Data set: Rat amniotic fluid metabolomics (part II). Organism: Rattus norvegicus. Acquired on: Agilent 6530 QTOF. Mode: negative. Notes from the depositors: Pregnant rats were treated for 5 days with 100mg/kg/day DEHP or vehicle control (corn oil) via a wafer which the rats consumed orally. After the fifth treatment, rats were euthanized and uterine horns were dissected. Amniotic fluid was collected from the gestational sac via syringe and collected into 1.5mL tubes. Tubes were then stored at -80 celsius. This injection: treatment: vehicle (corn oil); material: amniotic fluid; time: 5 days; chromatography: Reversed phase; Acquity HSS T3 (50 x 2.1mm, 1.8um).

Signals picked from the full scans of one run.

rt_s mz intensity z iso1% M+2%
1298 279.614 9.6e2 - - -
1298 277.149 1.6e3 - - -
1298 164.836 9.2e2 - - -
1299 528.286 1.1e3 - - -
1299 260.910 1.0e3 - - -
1299 310.930 3.7e3 - - -
1300 527.193 1.8e3 - - -
1300 659.145 1.6e3 1 50 -
1300 114.934 1.7e3 - - -
1301 284.877 1.1e3 - - -
1301 450.263 1.0e3 - - -
1301 217.952 9.2e2 - - -
1301 232.915 2.0e3 - - -
1302 175.958 1.3e3 - - -
1302 368.890 1.0e3 - - -
1303 238.931 1.1e3 - - -
1303 280.122 8.8e2 - - -
1304 383.227 1.8e3 - - -
1304 155.000 1.2e3 - - -
1305 369.235 9.2e2 - - -
1305 586.314 3.9e3 1 35 11
1305 319.227 3.9e3 - - -
1305 299.096 3.8e3 1 28 -
1305 329.127 3.2e3 - - -
1305 328.098 2.2e3 - - -
1305 397.116 1.7e3 - - -
1305 295.227 1.3e3 - - -
1305 319.093 1.1e3 - - -
1306 267.157 2.1e3 - - -
1306 318.069 1.9e3 - - -
1306 381.257 1.5e3 - - -
1306 527.074 9.1e2 - - -
1306 299.150 1.9e3 - - -
1306 552.285 1.3e3 1 34 -
1306 381.261 1.2e3 - - -
1307 102.951 2.8e3 - - -
1307 401.171 2.2e3 - - -
1307 498.263 1.6e3 - - -
1308 383.259 2.5e3 1 34 -
1308 284.224 2.0e3 - - -
